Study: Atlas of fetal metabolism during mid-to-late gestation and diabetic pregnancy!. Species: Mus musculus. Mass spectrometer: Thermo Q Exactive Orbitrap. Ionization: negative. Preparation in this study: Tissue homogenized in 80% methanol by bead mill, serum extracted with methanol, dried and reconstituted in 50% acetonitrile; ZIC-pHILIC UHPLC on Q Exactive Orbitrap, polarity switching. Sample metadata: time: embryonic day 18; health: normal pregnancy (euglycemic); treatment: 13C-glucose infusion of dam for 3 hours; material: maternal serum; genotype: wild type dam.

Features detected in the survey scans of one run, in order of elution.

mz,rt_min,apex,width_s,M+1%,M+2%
433.0091,8.79,1.3e5,10,-,-
274.1399,8.79,8.4e4,20,-,-
335.0463,8.79,8.0e4,20,-,-
385.0610,8.79,4.4e4,13,-,-
184.8928,8.79,4.3e4,93,-,-
403.0725,8.79,3.9e4,20,-,-
196.0439,8.79,3.5e4,32,-,-
182.9760,8.79,2.4e4,68,-,-
199.0541,8.79,2.2e4,20,-,-
230.9848,8.79,2.1e4,33,-,-
228.2037,8.79,2.1e4,23,-,-
427.0052,8.84,3.2e5,20,-,-
524.9815,8.84,1.7e5,16,-,-
96.9563,8.84,1.7e5,20,-,-
96.9426,8.84,1.5e5,13,-,-
412.0299,8.84,1.3e5,49,-,-
229.0106,8.84,1.0e5,29,-,-
237.9875,8.84,6.4e4,13,-,-
413.0278,8.84,5.8e4,49,-,-
525.9397,8.84,5.7e4,49,-,-
451.1242,8.84,4.1e4,13,-,-
644.9400,8.84,3.0e4,42,-,-
319.0355,8.84,2.6e4,13,-,-
103.0020,8.90,3.0e5,26,-,-
96.9773,8.90,1.8e5,16,-,-
221.0588,8.90,1.1e5,23,-,-
291.0116,8.90,9.5e4,23,-,-
622.9585,8.90,7.2e4,23,-,-
194.9954,8.90,7.0e4,26,-,-
326.9872,8.90,6.1e4,16,-,-
386.9721,8.90,5.2e4,16,-,-
607.9826,8.90,4.4e4,39,-,-
623.9166,8.90,4.2e4,46,-,-
333.0579,8.90,3.9e4,20,-,-
818.9119,8.90,3.0e4,23,-,-
78.9497,8.90,2.7e4,16,-,-
220.1457,8.90,2.1e4,68,-,-
194.8733,8.95,1.4e5,23,-,-
182.8965,8.95,1.4e5,210,-,-
194.9154,8.95,1.3e5,23,-,-
194.9346,8.95,9.4e4,13,-,-
487.0351,8.95,9.4e4,26,-,-
292.7902,8.95,6.6e4,23,-,-
277.0319,8.95,6.5e4,39,-,-
624.7994,8.95,6.2e4,23,-,-
292.8671,8.95,5.9e4,20,-,-
194.9823,8.95,4.8e4,17,-,-
210.0065,8.95,3.4e4,23,-,-
176.8724,8.95,3.3e4,20,-,-
78.9390,8.95,3.2e4,23,-,-
802.9340,8.95,2.8e4,29,-,-
552.7999,8.95,2.7e4,29,-,-
176.9424,8.95,2.7e4,20,-,-
722.7767,8.95,2.6e4,13,-,-
311.1675,8.95,2.3e4,58,-,-
129.9986,8.95,1.8e4,52,-,-
140.9158,9.01,2.8e5,26,-,-
318.8591,9.01,1.4e5,20,-,-
158.9237,9.01,1.2e5,23,-,-
586.8514,9.01,1.2e5,17,-,-
510.8423,9.01,9.9e4,26,26,-
96.9750,9.01,9.4e4,23,-,-
96.9611,9.01,9.1e4,23,-,-
182.9954,9.01,7.8e4,29,-,-
336.8690,9.01,7.6e4,20,-,-
496.8607,9.01,6.4e4,20,-,-
96.9918,9.01,6.3e4,20,-,-
392.9028,9.01,6.2e4,20,-,-
300.8490,9.01,5.7e4,17,-,-
416.8359,9.01,5.3e4,20,-,-
398.8844,9.01,4.6e4,20,-,-
585.0113,9.01,3.8e4,20,-,-
804.7800,9.01,3.7e4,17,-,-
182.9799,9.01,3.5e4,42,-,-
730.7546,9.01,3.4e4,20,-,-
182.9439,9.01,3.2e4,23,-,-
628.9282,9.01,3.0e4,36,-,-
202.8717,9.01,2.5e4,13,-,-
401.0675,9.01,2.2e4,13,-,-
73.2306,9.01,2.2e4,17,-,-
293.1749,9.01,2.1e4,61,-,-
139.0054,9.01,1.9e4,36,-,-
185.0803,9.01,1.7e4,46,-,-
135.9434,9.01,1.6e4,23,-,-
111.0184,9.01,1.5e4,55,-,-
414.8441,9.06,3.7e5,26,-,-
136.0226,9.06,3.4e5,10,16,-
96.9797,9.06,2.8e5,20,-,-
510.8573,9.06,2.8e5,29,-,-
96.9939,9.06,2.3e5,17,-,-
220.8824,9.06,1.9e5,23,-,-
432.8546,9.06,1.6e5,29,-,-
608.8356,9.06,1.3e5,26,-,-
194.9359,9.06,1.3e5,23,-,-
194.9767,9.06,1.3e5,17,-,-
122.9052,9.06,1.1e5,26,-,-
704.9573,9.06,1.1e5,36,28,26
238.8931,9.06,1.1e5,26,-,-
412.8678,9.06,1.1e5,32,-,-
195.0189,9.06,1.1e5,23,-,-
356.9674,9.06,8.7e4,26,-,-
96.9622,9.06,8.6e4,32,-,-
183.0300,9.06,8.4e4,36,-,-
132.9973,9.06,8.3e4,19,-,-
96.9820,9.06,7.7e4,23,-,-
504.0089,9.06,6.6e4,36,-,-
706.8104,9.06,6.1e4,20,-,-
601.9854,9.06,5.9e4,29,-,-
293.0582,9.06,5.2e4,13,-,-
194.9636,9.06,4.8e4,17,-,-
398.8253,9.06,4.8e4,17,-,-
238.9758,9.06,4.3e4,16,-,-
194.9262,9.06,4.0e4,20,-,-
78.9652,9.06,3.8e4,29,-,-
572.7868,9.06,3.5e4,26,-,-
652.7533,9.06,3.3e4,20,-,-
341.0860,9.06,3.2e4,23,-,-
728.7894,9.06,3.2e4,26,-,-
526.8309,9.06,3.0e4,26,-,-
176.9263,9.06,2.9e4,17,-,-
474.8105,9.06,2.8e4,29,-,-
826.7605,9.06,2.7e4,20,-,-
185.0279,9.06,2.7e4,33,-,-
133.0216,9.06,2.4e4,16,-,-
78.9764,9.06,2.4e4,20,-,-
190.1041,9.06,2.1e4,13,-,-
538.8163,9.06,1.8e4,20,-,-
436.8257,9.06,1.8e4,29,-,-
261.0064,9.12,3.7e5,29,10,5
385.9880,9.12,3.6e5,20,7,-
510.9925,9.12,3.2e5,39,12,-
230.9899,9.12,1.6e5,23,-,-
258.9907,9.12,1.2e5,26,-,-
352.8887,9.12,1.1e5,36,-,-
358.9828,9.12,1.1e5,20,-,-
163.0233,9.12,9.3e4,32,-,-
133.0534,9.12,8.0e4,22,-,-
172.0236,9.12,7.7e4,23,-,-
194.9542,9.12,7.4e4,26,-,-
632.7798,9.12,7.3e4,29,-,-
105.0177,9.12,6.9e4,42,-,-
96.9813,9.12,6.6e4,16,-,-
428.8544,9.12,5.9e4,32,-,-
458.8509,9.12,4.7e4,36,-,-
196.8933,9.12,4.5e4,32,-,-
182.9474,9.12,4.1e4,83,-,-
330.8780,9.12,4.1e4,39,-,-
133.0023,9.12,4.0e4,16,-,-
177.0024,9.12,3.7e4,20,-,-
133.0336,9.12,2.9e4,19,-,-
232.9782,9.12,2.0e4,13,-,-
158.1252,9.12,2.0e4,61,-,-
96.9421,9.17,1.7e5,29,-,-
96.9928,9.17,1.4e5,42,-,-
96.9716,9.17,1.1e5,36,-,-
236.9014,9.17,1.0e5,42,-,-
534.8019,9.17,1.0e5,32,-,-
530.9516,9.17,8.8e4,39,-,-
195.0147,9.17,5.3e4,29,-,-
630.8156,9.17,5.0e4,32,-,-
608.9771,9.17,3.3e4,36,-,-
168.9892,9.17,2.4e4,13,-,-
190.0254,9.17,2.0e4,16,-,-
606.9807,9.22,1.8e5,42,-,-
413.0147,9.22,8.4e4,42,-,-
133.0073,9.22,7.8e4,22,-,-
532.8404,9.22,5.6e4,36,-,-
406.0326,9.22,5.4e4,39,-,-
394.8444,9.22,4.8e4,36,-,-
505.9861,9.22,4.4e4,19,-,-
378.8850,9.22,3.0e4,39,-,-
255.9116,9.22,2.9e4,39,-,-
329.9677,9.22,2.7e4,19,-,-
272.9462,9.22,2.1e4,16,-,-
553.0957,9.22,1.7e4,16,-,-
509.0037,9.28,2.3e5,46,26,-
133.0287,9.28,1.2e5,22,14,-
454.8367,9.28,6.6e4,39,-,-
434.8620,9.28,6.5e4,26,-,-
356.8602,9.28,5.4e4,26,-,-
295.0037,9.28,5.2e4,55,-,-
726.9398,9.28,4.5e4,42,-,-
272.9229,9.28,3.3e4,42,-,-
630.9509,9.28,3.2e4,36,-,-
824.9133,9.28,1.8e4,23,-,-
280.9084,9.28,1.8e4,16,-,-
648.9368,9.28,1.5e4,13,-,-
216.9270,9.33,3.4e5,46,-,-
174.9454,9.33,2.9e5,49,-,-
304.9903,9.33,2.5e5,19,-,-
308.0563,9.33,1.4e5,49,-,-
198.9164,9.33,8.5e4,46,-,-
346.9916,9.33,7.9e4,26,-,-
336.8858,9.33,6.5e4,23,-,-
293.1340,9.33,6.3e4,26,-,-
314.8790,9.33,5.2e4,26,-,-
135.0093,9.33,5.2e4,13,-,-
426.9121,9.33,5.2e4,16,-,-
313.1702,9.33,4.1e4,22,-,-
405.1261,9.33,3.9e4,16,-,-
402.9668,9.33,3.6e4,13,-,-
180.9507,9.33,3.6e4,46,-,-
358.8853,9.33,3.3e4,16,-,-
570.9590,9.33,2.9e4,39,-,-
439.0946,9.33,2.8e4,19,-,-
433.9771,9.33,2.3e4,22,-,-
404.0515,9.33,2.3e4,36,-,-
469.0272,9.33,2.1e4,16,-,-
312.9765,9.33,2.0e4,19,-,-
518.8173,9.33,2.0e4,33,-,-
149.0075,9.33,1.8e4,13,-,-
307.1500,9.38,2.0e5,26,28,10
118.9499,9.38,1.3e5,49,-,-
261.0718,9.38,1.2e5,22,-,-
530.9857,9.38,1.0e5,22,25,-
628.9629,9.38,7.9e4,26,-,-
136.9605,9.38,7.1e4,46,-,-
359.0483,9.38,6.3e4,19,-,-
423.0207,9.38,5.0e4,16,-,-
206.9802,9.38,4.9e4,19,-,-
335.1562,9.38,4.8e4,19,-,-
232.9011,9.38,3.8e4,42,-,-
532.9738,9.38,3.5e4,29,-,-
356.9532,9.38,3.2e4,13,-,-
220.8985,9.38,3.1e4,16,-,-
238.9092,9.38,3.1e4,16,-,-
434.9975,9.38,2.9e4,19,-,-
294.9045,9.38,2.5e4,16,-,-
128.9837,9.38,2.4e4,13,-,-
134.9239,9.38,2.3e4,19,-,-
304.9812,9.38,2.1e4,13,-,-
313.1949,9.38,1.8e4,19,-,-
490.9936,9.38,1.7e4,13,-,-
415.0348,9.44,1.3e5,16,20,-
433.0091,9.44,1.2e5,19,18,-
346.9462,9.44,1.0e5,16,-,-
135.0109,9.44,8.8e4,22,-,-
134.9863,9.44,8.7e4,20,-,-
210.0234,9.44,7.8e4,23,-,-
328.9359,9.44,7.7e4,16,-,-
361.0070,9.44,7.3e4,13,-,-
258.9770,9.44,6.1e4,20,-,-
135.0692,9.44,5.7e4,20,-,-
135.0229,9.44,5.5e4,16,-,-
138.0383,9.44,5.4e4,16,-,-
326.9718,9.44,4.8e4,13,-,-
390.9529,9.44,4.2e4,16,-,-
364.9570,9.44,3.2e4,13,-,-
252.9231,9.44,3.2e4,19,-,-
228.9955,9.44,3.1e4,13,-,-
213.0333,9.44,3.1e4,13,-,-
182.9277,9.44,3.0e4,29,-,-
172.9565,9.44,2.9e4,26,-,-
448.9859,9.44,2.6e4,16,-,-
135.0489,9.44,2.2e4,13,-,-
135.0354,9.44,2.0e4,16,-,-
531.9536,9.44,1.5e4,29,-,-
200.0018,9.44,1.5e4,16,-,-
175.9450,9.44,1.5e4,19,-,-
432.9750,9.49,1.4e5,32,-,-
335.0336,9.49,9.5e4,19,-,-
543.0194,9.49,5.3e4,13,-,-
80.9636,9.49,4.8e4,39,-,-
207.0445,9.49,4.4e4,19,-,-
388.9641,9.49,3.6e4,16,-,-
369.0040,9.49,3.4e4,32,-,-
823.0652,9.49,2.4e4,16,-,-
449.0251,9.54,3.0e5,13,-,-
182.9712,9.54,9.7e4,87,-,-
139.0416,9.54,4.7e4,20,-,-
499.1041,9.60,3.7e5,19,23,-
352.0128,9.60,3.1e5,22,-,-
351.0138,9.60,2.7e5,28,-,-
445.0757,9.60,1.6e5,13,-,-
376.9729,9.60,1.2e5,16,-,-
449.1508,9.60,1.0e5,13,-,-
608.1325,9.60,8.3e4,50,-,-
182.9563,9.65,2.4e5,16,-,-
145.0289,9.65,2.0e5,15,-,-
86.0218,9.65,1.8e5,25,-,-
182.9551,9.65,1.4e5,83,-,-
175.5022,9.65,1.2e5,9,-,-
524.0895,9.65,1.1e5,22,-,-
176.5018,9.65,9.6e4,28,-,-
176.9987,9.65,8.4e4,19,-,-
91.2425,9.65,7.9e4,28,-,-
127.0496,9.65,5.6e4,34,-,-
132.0286,9.70,3.3e5,25,-,-
100.0387,9.70,2.9e5,21,-,-
84.0075,9.70,2.9e5,536,-,-
159.1123,9.70,2.2e5,25,-,-
203.1023,9.70,2.2e5,28,-,-
123.0561,9.70,1.9e5,21,-,-
123.0782,9.70,1.9e5,25,-,-
145.0471,9.70,1.6e5,18,-,-
129.0653,9.70,1.5e5,21,-,-
243.5062,9.70,1.3e5,28,-,-
233.0763,9.70,1.3e5,21,-,-
201.0503,9.70,1.1e5,21,-,-
87.0303,9.70,1.0e5,15,-,-
245.0772,9.70,9.8e4,25,-,-
141.0653,9.70,9.8e4,25,-,-
162.9564,9.70,8.3e4,690,-,-
199.9678,9.70,7.5e4,37,-,-
189.0864,9.70,6.4e4,25,-,-
158.0443,9.75,3.5e5,21,-,-
86.0231,9.75,3.1e5,21,-,-
347.9994,9.75,2.6e5,38,-,-
173.0551,9.75,2.5e5,21,-,-
277.0665,9.75,2.5e5,21,-,-
157.0965,9.75,2.2e5,25,-,-
913.2098,9.75,1.9e5,38,-,-
102.0180,9.75,1.9e5,28,-,-
123.0259,9.75,1.9e5,21,-,-
185.0553,9.75,1.8e5,21,-,-
123.0047,9.75,1.7e5,21,-,-
247.0557,9.75,1.4e5,25,-,-
175.0026,9.75,1.2e5,18,-,-
626.0943,9.75,1.2e5,22,-,-
173.4954,9.75,1.2e5,28,-,-
582.7986,9.75,1.1e5,21,-,-
98.0231,9.75,1.0e5,31,-,-
637.0894,9.75,1.0e5,28,-,-
259.0214,9.75,1.0e5,31,-,-
217.0818,9.75,1.0e5,21,-,-
369.0595,9.75,9.5e4,41,-,-
157.0602,9.81,2.3e5,21,-,-
215.0661,9.81,2.3e5,25,-,-
73.0214,9.81,1.5e5,25,-,-
171.0760,9.81,1.1e5,22,-,-
123.5401,9.81,1.1e5,21,-,-
159.0760,9.81,1.0e5,21,-,-
145.5847,9.81,9.5e4,18,-,-
502.1676,9.81,9.3e4,44,-,-
477.0738,9.86,2.3e5,28,-,-
123.0278,9.86,1.2e5,22,-,-
123.0061,9.86,1.2e5,19,-,-
636.0823,9.86,1.1e5,34,-,-
640.0902,9.86,8.0e4,25,-,-
184.9648,9.86,6.7e4,32,-,-
201.1342,9.90,7.0e4,22,-,-
184.9322,9.90,5.6e4,54,-,-
292.1068,9.96,2.0e5,10,-,-
184.9842,9.96,9.1e4,41,-,-
165.0389,10.01,3.1e5,19,-,-
145.0572,10.01,2.1e5,38,-,-
182.9376,10.01,1.3e5,47,-,-
118.9970,10.01,8.8e4,28,-,-
233.1535,10.01,5.5e4,402,-,-
93.0162,10.01,3.6e4,379,-,-
316.0431,10.06,1.3e5,38,-,-
313.0031,10.06,1.1e5,19,-,-
96.9928,10.06,2.1e4,23,-,-
607.1288,10.12,3.8e5,50,-,-
897.2428,10.12,3.4e5,25,41,-
431.0143,10.12,3.0e5,16,-,-
449.0245,10.12,1.8e5,19,-,-
411.0409,10.12,1.4e5,19,-,-
183.0278,10.12,1.4e5,70,-,-
611.1414,10.12,1.2e5,13,-,-
794.2580,10.12,7.2e4,16,-,-
501.1188,10.12,6.6e4,19,-,-
329.0377,10.12,5.2e4,13,-,-
129.0541,10.12,4.7e4,386,-,-
90.0262,10.12,4.5e4,194,-,-
171.1013,10.12,4.0e4,373,-,-
182.9782,10.12,3.7e4,16,-,-
140.0701,10.12,2.2e4,328,-,-
703.1265,10.17,2.5e5,19,22,-
351.0558,10.17,2.0e5,13,25,-
459.0633,10.17,1.1e5,13,-,-
919.2240,10.17,8.6e4,13,-,-
661.0939,10.17,6.7e4,16,-,-
291.0410,10.17,5.9e4,20,-,-
627.1356,10.17,5.9e4,13,-,-
335.0465,10.17,5.6e4,20,-,-
182.9956,10.17,5.4e4,16,-,-
389.0835,10.17,5.2e4,41,-,-
135.0436,10.17,4.5e4,229,-,-
182.9278,10.17,4.2e4,26,-,-
103.0133,10.17,3.7e4,376,-,-
182.9441,10.17,3.6e4,23,-,-
157.0856,10.17,2.9e4,373,-,-
210.9709,10.17,2.7e4,13,-,-
91.0296,10.17,2.5e4,357,-,-
113.0228,10.17,2.2e4,366,-,-
291.2194,10.23,1.6e5,10,-,-
389.1270,10.23,1.3e5,29,-,-
365.1181,10.23,5.8e4,16,-,-
389.0981,10.23,4.5e4,29,-,-
184.8927,10.23,4.2e4,75,-,-
389.1500,10.23,3.7e4,22,-,-
719.0938,10.23,3.1e4,19,-,-
818.0227,10.23,2.6e4,42,-,-
152.0338,10.23,2.6e4,367,-,-
254.9350,10.23,2.1e4,16,-,-
94.9905,10.23,2.1e4,45,-,-
186.9638,10.23,2.0e4,26,-,-
250.1438,10.23,2.0e4,311,-,-
132.9655,10.23,1.4e4,23,-,-
